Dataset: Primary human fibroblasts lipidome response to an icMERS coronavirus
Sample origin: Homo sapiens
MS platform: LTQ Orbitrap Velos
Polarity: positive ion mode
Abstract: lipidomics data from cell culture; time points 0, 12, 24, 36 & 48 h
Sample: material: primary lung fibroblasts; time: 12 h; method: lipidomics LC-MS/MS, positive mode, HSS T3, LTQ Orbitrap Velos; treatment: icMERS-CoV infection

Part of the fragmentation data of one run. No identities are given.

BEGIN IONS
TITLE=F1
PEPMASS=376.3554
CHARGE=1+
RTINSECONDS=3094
358.305 100
341.253 30
359.385 26
184.070 19
257.049 17
331.200 17
339.116 13
249.163 10
264.285 9
317.310 8
END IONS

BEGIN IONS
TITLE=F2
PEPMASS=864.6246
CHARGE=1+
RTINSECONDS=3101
184.074 100
236.030 51
237.032 17
651.528 17
679.566 13
138.053 8
125.000 8
309.663 7
543.508 7
818.516 7
END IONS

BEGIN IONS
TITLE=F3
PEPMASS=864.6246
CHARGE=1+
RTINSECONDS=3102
806.718 100
679.674 56
805.570 12
846.670 12
540.695 9
235.966 8
749.638 7
651.629 7
779.568 5
681.498 5
END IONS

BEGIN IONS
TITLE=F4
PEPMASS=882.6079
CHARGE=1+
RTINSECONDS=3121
184.012 100
795.716 55
796.643 21
864.750 19
609.744 13
822.891 11
552.541 11
824.906 10
504.591 9
736.527 9
END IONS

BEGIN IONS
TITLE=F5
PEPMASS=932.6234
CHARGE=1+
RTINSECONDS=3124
287.052 100
872.888 78
914.237 48
914.856 43
915.950 39
873.657 38
572.873 37
871.936 34
874.908 33
774.864 32
END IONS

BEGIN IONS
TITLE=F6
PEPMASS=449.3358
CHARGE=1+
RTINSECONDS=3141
431.464 100
290.247 98
291.159 88
141.077 86
142.117 56
309.262 48
289.073 36
85.042 28
308.216 28
307.249 14
END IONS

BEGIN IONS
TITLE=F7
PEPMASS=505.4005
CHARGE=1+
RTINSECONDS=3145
487.524 100
488.469 26
447.548 19
486.550 14
449.515 12
476.300 12
347.393 11
266.319 11
469.695 11
130.124 8
END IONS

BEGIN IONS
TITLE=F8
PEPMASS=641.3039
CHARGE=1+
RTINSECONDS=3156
624.273 100
267.257 78
340.026 35
249.279 5
622.043 3
622.875 3
END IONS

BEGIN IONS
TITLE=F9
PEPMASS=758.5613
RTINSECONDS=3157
183.981 100
184.972 29
185.971 12
604.635 4
634.657 3
740.809 3
699.624 3
281.078 2
END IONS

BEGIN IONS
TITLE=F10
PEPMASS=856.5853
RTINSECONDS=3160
184.002 100
769.670 40
797.699 19
796.710 7
673.732 5
838.882 4
478.275 2
758.753 2
672.567 2
END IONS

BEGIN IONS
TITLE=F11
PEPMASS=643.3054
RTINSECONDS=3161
626.348 100
267.220 58
269.261 22
341.980 18
268.210 16
625.428 16
339.995 9
624.473 6
341.158 6
249.291 3
END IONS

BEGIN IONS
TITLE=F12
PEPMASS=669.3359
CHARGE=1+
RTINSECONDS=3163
545.664 100
544.630 41
651.705 26
652.712 19
523.675 12
571.669 12
543.697 11
650.768 11
609.954 9
595.599 6
END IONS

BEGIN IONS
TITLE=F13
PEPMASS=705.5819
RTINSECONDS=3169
184.074 100
185.077 24
186.078 10
END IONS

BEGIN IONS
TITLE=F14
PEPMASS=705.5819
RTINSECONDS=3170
184.047 100
185.047 28
687.726 15
186.027 11
END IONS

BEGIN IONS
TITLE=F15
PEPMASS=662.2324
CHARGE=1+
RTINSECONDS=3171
644.692 100
606.602 94
643.654 89
521.556 56
605.732 45
601.729 38
184.160 38
626.819 35
616.686 25
604.720 23
END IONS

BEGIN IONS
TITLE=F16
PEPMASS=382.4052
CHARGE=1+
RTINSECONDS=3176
364.362 100
324.336 17
365.299 16
263.123 16
311.188 11
347.334 9
323.281 8
327.137 7
294.331 6
319.327 6
END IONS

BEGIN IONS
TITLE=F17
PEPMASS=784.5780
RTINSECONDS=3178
184.001 100
643.639 29
185.003 26
186.036 8
207.925 8
599.500 7
725.656 7
262.078 6
577.700 5
767.699 5
END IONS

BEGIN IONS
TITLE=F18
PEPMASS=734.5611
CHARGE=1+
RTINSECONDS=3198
184.025 100
185.035 27
350.285 13
186.015 9
385.378 6
END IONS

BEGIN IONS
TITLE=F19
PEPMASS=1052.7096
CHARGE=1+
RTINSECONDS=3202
1034.769 100
548.656 79
872.783 24
566.695 9
549.642 6
530.668 6
615.351 6
710.739 6
1017.532 5
992.678 5
END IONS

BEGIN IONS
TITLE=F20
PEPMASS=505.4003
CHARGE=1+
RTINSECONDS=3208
487.487 100
459.472 12
445.371 8
448.750 8
449.539 6
123.083 4
271.316 4
179.212 4
137.167 4
301.059 4
END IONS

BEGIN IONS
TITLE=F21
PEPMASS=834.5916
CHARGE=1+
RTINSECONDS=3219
184.010 100
747.621 84
184.992 24
649.679 8
186.025 7
552.475 3
627.680 3
816.761 2
END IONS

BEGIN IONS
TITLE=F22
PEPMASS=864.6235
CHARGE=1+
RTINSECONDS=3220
733.656 100
679.714 45
732.668 20
806.828 14
846.864 3
805.644 3
777.771 3
734.278 3
END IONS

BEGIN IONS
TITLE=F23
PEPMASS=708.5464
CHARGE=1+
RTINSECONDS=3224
184.074 100
185.077 24
186.078 11
125.000 2
END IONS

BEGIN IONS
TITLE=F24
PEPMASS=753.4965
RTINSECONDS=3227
695.656 100
612.629 76
694.627 52
571.602 26
184.117 17
655.656 12
693.753 10
735.732 8
736.624 7
570.591 6
END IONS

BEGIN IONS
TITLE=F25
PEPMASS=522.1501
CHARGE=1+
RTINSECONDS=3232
299.062 100
281.052 98
149.045 50
415.037 47
344.977 22
221.085 15
359.029 15
341.018 14
326.967 11
167.056 9
END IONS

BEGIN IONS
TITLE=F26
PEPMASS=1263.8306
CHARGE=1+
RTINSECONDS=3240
972.885 100
971.941 51
970.818 40
956.905 34
630.765 30
1245.469 28
897.945 22
773.985 19
782.727 16
968.914 14
END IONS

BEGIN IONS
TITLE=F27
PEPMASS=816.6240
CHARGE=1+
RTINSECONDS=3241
631.651 100
675.680 78
718.705 13
758.653 11
757.601 11
183.967 7
630.670 6
629.664 6
773.585 2
END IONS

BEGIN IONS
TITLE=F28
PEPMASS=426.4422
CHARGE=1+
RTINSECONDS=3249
408.447 100
409.461 78
391.679 18
128.033 13
131.005 12
314.285 11
217.201 11
369.315 10
417.734 9
390.354 8
END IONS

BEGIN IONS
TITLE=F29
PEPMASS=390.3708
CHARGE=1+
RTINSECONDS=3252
390.372 100
292.300 53
373.771 4
374.428 4
126.164 4
118.083 3
END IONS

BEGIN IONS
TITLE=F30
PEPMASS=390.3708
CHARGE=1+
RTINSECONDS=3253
372.452 100
373.445 56
123.140 26
99.035 25
355.372 23
287.250 22
345.309 21
222.253 19
317.345 16
166.080 14
END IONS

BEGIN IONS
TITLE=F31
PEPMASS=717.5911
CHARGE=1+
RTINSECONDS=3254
184.007 100
577.615 50
185.049 12
700.753 10
576.625 7
575.582 5
699.684 3
END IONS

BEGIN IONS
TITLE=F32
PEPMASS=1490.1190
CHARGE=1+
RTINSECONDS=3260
758.648 100
732.677 89
772.711 14
746.682 13
941.678 6
915.714 6
1431.155 5
END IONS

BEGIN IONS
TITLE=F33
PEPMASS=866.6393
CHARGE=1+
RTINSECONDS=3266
808.824 100
681.715 95
781.712 22
807.890 14
725.727 14
683.603 11
848.837 8
735.825 6
806.934 3
734.791 3
END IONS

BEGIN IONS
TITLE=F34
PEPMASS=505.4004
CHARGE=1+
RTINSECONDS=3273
487.503 100
445.433 7
469.466 6
165.195 6
497.270 6
235.231 5
496.502 5
449.458 4
461.475 4
446.302 4
END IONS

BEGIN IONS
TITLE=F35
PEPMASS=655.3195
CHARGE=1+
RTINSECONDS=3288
638.276 100
281.279 62
340.053 23
636.739 6
371.393 3
595.462 3
597.763 2
341.359 2
END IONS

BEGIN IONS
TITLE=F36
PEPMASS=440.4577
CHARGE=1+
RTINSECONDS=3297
422.448 100
384.409 81
423.509 69
354.430 26
328.361 19
383.220 16
380.431 9
269.170 7
368.832 6
432.074 5
END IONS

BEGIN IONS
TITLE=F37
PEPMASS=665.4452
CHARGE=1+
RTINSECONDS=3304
184.074 100
609.406 24
648.551 22
185.077 17
553.338 15
497.272 12
469.129 6
518.143 6
120.911 6
418.365 6
END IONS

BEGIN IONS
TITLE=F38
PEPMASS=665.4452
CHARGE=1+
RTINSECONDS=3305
647.703 100
609.599 99
648.703 64
630.812 21
608.567 17
607.622 16
629.905 15
184.175 12
524.713 8
602.857 7
END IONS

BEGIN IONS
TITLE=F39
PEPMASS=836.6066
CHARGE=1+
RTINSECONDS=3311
184.028 100
185.027 28
651.661 27
754.726 8
262.052 8
186.068 7
749.710 6
818.759 2
END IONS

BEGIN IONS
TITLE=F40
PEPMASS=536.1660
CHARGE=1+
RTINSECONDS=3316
281.052 100
299.063 98
415.038 63
149.045 58
344.978 24
359.029 16
341.019 15
221.085 15
223.064 13
167.056 11
END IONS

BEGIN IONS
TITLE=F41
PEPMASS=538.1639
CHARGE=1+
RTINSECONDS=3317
149.045 100
283.049 94
301.060 93
417.036 83
281.052 83
299.062 75
282.052 40
346.974 35
300.063 35
151.042 26
END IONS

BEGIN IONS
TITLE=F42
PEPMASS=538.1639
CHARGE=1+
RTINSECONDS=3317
521.117 100
505.173 42
283.047 10
281.046 7
282.055 5
301.085 4
504.136 3
299.086 3
521.824 2
END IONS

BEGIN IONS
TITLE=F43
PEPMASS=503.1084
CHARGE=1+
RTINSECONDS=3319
149.045 100
281.052 75
299.062 72
415.038 48
344.977 44
221.085 23
167.056 19
359.029 19
326.967 18
341.018 18
END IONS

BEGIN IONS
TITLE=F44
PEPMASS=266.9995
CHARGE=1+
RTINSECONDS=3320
249.172 100
123.081 24
259.053 16
209.241 15
213.215 14
255.108 14
151.170 13
211.192 8
147.002 5
END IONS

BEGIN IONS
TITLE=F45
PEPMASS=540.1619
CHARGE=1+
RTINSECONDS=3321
283.049 100
301.060 97
419.033 77
149.045 61
151.042 44
303.057 41
285.046 37
302.060 34
284.049 32
417.036 30
END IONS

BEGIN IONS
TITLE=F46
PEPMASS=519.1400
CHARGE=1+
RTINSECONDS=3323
281.052 100
299.062 97
149.045 75
344.977 35
415.038 25
221.085 14
359.029 14
326.967 13
341.018 12
147.066 12
END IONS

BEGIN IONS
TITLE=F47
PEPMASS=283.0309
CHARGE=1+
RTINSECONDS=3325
265.331 100
266.210 65
177.120 51
222.282 34
267.081 23
133.086 20
241.846 18
225.218 16
268.023 15
269.008 8
END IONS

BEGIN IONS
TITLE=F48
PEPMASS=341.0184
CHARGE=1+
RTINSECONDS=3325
341.018 100
324.987 18
326.965 1
91.057 1
95.085 1
END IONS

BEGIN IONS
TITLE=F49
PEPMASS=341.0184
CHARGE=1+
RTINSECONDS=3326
325.043 100
326.062 82
323.309 9
281.280 8
305.359 7
326.998 6
299.300 4
249.314 4
111.123 4
128.133 2
END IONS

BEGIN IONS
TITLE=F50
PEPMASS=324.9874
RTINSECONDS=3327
324.987 100
309.962 1
265.989 1
END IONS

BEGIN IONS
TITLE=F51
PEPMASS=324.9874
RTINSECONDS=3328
307.317 100
265.082 24
267.311 14
306.345 12
233.202 9
247.163 8
266.301 7
271.179 6
296.252 5
137.078 5
END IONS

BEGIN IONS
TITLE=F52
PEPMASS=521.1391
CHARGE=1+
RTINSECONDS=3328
264.269 100
265.272 20
282.280 19
252.269 12
502.499 8
283.283 4
503.507 4
149.045 3
283.049 3
280.265 3
END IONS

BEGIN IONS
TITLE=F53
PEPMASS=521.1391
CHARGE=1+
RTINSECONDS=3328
505.180 100
264.306 42
502.593 35
283.073 25
281.094 20
282.126 11
301.062 10
299.085 9
300.116 4
256.269 3
END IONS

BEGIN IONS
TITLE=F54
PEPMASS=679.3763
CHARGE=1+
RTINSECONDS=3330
623.433 100
567.296 27
323.310 24
662.475 22
661.527 22
183.930 10
321.971 10
511.280 5
621.706 4
END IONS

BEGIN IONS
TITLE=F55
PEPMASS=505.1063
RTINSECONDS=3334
149.045 100
417.035 80
283.049 53
281.052 46
301.060 46
299.063 40
346.974 35
361.026 24
151.042 24
167.056 21
END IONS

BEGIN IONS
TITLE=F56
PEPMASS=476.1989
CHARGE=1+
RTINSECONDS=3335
225.043 100
149.045 94
221.085 88
299.062 46
281.052 44
239.096 36
207.033 18
167.056 17
147.066 14
295.103 14
END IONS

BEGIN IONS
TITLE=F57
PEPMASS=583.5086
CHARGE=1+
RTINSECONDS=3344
527.420 100
279.255 67
565.566 30
269.202 12
471.467 11
491.536 10
285.203 10
509.653 8
203.101 6
267.262 6
END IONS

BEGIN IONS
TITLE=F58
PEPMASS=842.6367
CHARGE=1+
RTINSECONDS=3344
184.074 100
659.499 23
657.579 20
146.982 10
637.528 4
409.174 3
507.764 3
668.587 3
267.823 3
190.040 3
END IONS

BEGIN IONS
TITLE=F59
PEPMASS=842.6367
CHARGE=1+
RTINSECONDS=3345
657.658 100
783.592 23
701.590 13
784.798 12
656.685 9
824.859 3
659.610 3
655.490 3
184.051 2
END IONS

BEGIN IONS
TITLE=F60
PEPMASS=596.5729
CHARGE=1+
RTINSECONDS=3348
264.269 100
269.249 67
91.054 66
117.070 54
283.265 50
236.238 42
113.060 32
126.054 30
222.225 30
572.831 30
END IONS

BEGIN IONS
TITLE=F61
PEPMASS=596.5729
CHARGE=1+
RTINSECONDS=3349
538.619 100
520.591 37
578.515 32
579.569 31
269.335 6
324.389 6
560.580 5
540.587 5
551.733 5
561.593 5
END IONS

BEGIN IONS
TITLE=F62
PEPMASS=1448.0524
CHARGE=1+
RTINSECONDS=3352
724.628 100
364.256 31
946.971 19
361.291 10
583.573 10
706.736 7
723.754 6
946.317 3
END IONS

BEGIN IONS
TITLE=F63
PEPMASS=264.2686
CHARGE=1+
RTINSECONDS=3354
133.041 100
132.118 98
246.212 16
205.244 15
247.256 13
204.214 10
94.953 8
81.072 6
123.075 5
147.039 4
END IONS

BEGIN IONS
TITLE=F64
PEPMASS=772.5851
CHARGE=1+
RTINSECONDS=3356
184.014 100
729.649 59
631.659 11
649.661 5
728.827 3
647.666 3
648.676 3
712.736 2
412.359 2
END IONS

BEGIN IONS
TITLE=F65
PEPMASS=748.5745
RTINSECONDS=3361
184.074 100
185.077 25
186.078 10
705.475 9
607.498 4
164.008 3
624.504 3
END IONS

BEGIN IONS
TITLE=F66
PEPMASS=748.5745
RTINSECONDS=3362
184.027 100
185.021 23
364.302 15
704.618 12
705.618 10
624.645 7
186.024 7
385.321 7
730.729 5
606.695 2
END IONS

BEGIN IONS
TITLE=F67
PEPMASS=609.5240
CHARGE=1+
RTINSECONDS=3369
279.245 100
591.598 97
305.283 56
309.351 33
255.262 31
355.192 30
281.197 26
551.564 22
283.327 21
285.302 18
END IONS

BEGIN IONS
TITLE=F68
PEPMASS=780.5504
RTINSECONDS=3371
721.605 100
639.682 63
597.612 24
184.010 10
720.694 2
END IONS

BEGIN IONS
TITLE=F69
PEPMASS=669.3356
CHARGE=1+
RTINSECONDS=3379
295.349 100
652.294 50
340.037 41
296.271 26
277.326 14
653.332 13
341.018 4
278.311 3
650.788 3
654.352 2
END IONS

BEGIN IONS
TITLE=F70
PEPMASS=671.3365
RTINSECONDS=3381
654.308 100
295.342 48
297.350 33
296.359 21
342.128 21
277.348 9
341.059 9
340.081 9
652.515 6
END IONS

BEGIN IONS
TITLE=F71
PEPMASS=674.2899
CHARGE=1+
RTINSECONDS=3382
364.298 100
656.758 35
311.356 25
657.571 23
655.789 11
362.374 4
575.607 3
599.773 3
492.577 3
616.765 3
END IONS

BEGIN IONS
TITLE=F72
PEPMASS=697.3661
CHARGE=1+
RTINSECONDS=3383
599.607 100
572.677 27
577.555 12
573.616 11
311.321 11
653.672 9
680.662 8
678.838 8
679.687 6
452.345 4
END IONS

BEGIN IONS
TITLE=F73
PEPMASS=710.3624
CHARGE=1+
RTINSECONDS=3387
585.626 100
586.649 83
692.797 12
184.125 10
691.859 9
563.815 9
530.674 9
564.721 8
667.734 6
665.627 6
END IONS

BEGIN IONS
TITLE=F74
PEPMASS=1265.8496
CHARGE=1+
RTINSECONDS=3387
1247.925 100
958.982 79
1124.471 75
784.780 54
796.836 37
615.620 34
957.852 34
1197.882 33
807.627 31
1194.497 21
END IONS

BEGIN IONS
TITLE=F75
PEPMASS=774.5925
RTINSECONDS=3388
183.987 100
184.977 23
731.595 14
730.654 9
650.577 6
185.987 5
649.581 4
633.667 4
390.270 3
480.053 3
END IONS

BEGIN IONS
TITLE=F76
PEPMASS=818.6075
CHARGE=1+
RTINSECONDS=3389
184.030 100
759.627 23
677.670 21
635.646 6
633.710 4
END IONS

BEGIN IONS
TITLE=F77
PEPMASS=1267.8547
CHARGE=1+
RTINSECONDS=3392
634.503 100
830.816 84
1189.948 64
1172.817 57
1249.864 56
1166.220 47
766.583 46
883.868 43
959.902 43
589.809 42
END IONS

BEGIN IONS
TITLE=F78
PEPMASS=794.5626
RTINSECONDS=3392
184.074 100
653.549 43
264.269 28
185.077 16
611.502 11
735.495 7
146.982 6
589.521 4
186.078 4
282.280 2
END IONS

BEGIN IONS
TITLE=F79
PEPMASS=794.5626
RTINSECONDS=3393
653.701 100
652.768 25
735.646 20
184.071 16
614.790 14
264.321 9
611.662 4
651.764 4
632.805 4
185.039 3
END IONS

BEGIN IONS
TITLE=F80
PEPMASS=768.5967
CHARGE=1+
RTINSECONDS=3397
627.642 100
184.010 73
709.569 22
585.611 5
184.993 3
END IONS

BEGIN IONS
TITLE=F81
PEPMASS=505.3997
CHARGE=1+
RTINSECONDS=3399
109.101 100
123.117 88
95.085 79
439.433 64
487.387 52
294.092 49
97.999 40
117.011 39
264.262 39
166.201 37
END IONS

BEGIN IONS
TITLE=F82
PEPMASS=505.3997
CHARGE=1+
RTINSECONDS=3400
487.536 100
447.434 13
311.283 11
496.933 9
299.160 9
417.204 8
281.198 8
445.388 8
469.506 8
379.432 8
END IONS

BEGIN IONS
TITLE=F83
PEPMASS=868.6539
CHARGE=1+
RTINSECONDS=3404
184.074 100
683.601 21
306.007 13
478.334 8
490.335 6
828.521 4
212.029 4
106.000 4
465.855 4
238.726 4
END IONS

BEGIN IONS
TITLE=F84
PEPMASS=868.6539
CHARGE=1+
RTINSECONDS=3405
683.693 100
810.696 54
808.587 21
809.678 10
727.778 6
850.803 6
490.367 6
682.868 4
685.658 4
612.175 4
END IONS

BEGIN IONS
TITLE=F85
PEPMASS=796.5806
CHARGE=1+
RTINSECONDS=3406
184.007 100
655.680 36
736.632 35
654.677 17
737.620 15
185.013 11
612.644 7
615.727 6
653.669 5
735.674 4
END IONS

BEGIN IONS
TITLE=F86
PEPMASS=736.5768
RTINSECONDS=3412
184.074 100
185.077 25
186.078 10
736.577 3
END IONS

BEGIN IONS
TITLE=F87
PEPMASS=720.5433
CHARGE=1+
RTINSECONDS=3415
183.995 100
579.638 20
185.000 16
578.615 8
186.032 3
END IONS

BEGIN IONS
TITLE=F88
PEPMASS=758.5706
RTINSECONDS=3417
184.051 100
698.635 53
699.631 21
574.596 9
697.765 7
575.644 4
633.648 3
END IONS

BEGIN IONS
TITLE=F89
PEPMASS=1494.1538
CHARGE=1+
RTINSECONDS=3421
760.728 100
734.737 90
774.729 14
748.739 13
943.805 6
1435.212 6
917.782 5
END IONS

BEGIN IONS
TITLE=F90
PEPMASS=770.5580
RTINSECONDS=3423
184.074 100
185.077 18
629.542 12
186.078 5
342.309 4
341.306 2
125.000 2
END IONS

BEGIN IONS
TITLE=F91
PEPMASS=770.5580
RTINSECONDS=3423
629.625 100
183.978 29
628.697 18
627.658 10
185.044 6
710.584 2
END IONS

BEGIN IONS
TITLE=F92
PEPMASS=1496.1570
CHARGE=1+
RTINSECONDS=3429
184.074 100
125.000 13
185.077 13
98.984 5
186.078 2
END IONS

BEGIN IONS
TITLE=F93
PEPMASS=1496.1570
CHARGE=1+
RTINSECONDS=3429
761.708 100
735.682 85
734.652 64
760.680 63
762.674 49
736.673 40
775.735 13
749.663 10
1437.162 9
774.707 8
END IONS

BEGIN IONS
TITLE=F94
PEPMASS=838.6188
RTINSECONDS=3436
184.023 100
653.707 36
185.043 24
756.722 16
262.083 13
186.028 7
791.680 7
761.744 3
779.567 2
END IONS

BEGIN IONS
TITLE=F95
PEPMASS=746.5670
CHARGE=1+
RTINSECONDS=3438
605.660 100
184.026 87
604.729 23
603.697 10
185.008 4
606.399 2
END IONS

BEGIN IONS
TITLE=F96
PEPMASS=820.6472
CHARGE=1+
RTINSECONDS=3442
184.029 100
679.695 87
761.607 24
637.686 8
762.729 8
508.342 3
635.834 2
651.656 2
END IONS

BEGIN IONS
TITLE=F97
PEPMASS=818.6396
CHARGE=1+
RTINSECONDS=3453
760.656 100
183.979 45
633.655 37
759.714 36
677.560 17
775.680 10
758.630 4
552.485 3
504.520 3
635.673 3
END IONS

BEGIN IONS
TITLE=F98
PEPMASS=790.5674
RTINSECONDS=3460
184.074 100
649.518 48
185.077 32
186.078 24
164.008 18
747.494 14
627.535 8
731.499 7
120.966 6
187.081 4
END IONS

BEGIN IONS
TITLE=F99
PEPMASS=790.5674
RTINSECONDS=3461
183.974 100
605.617 92
649.591 92
747.564 87
731.594 42
184.954 37
185.980 26
667.625 6
650.196 4
187.007 4
END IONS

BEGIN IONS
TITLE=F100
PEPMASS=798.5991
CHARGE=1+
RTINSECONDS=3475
184.023 100
755.631 75
739.620 62
657.696 17
675.705 9
414.446 5
756.616 4
738.983 3
185.011 3
615.690 2
END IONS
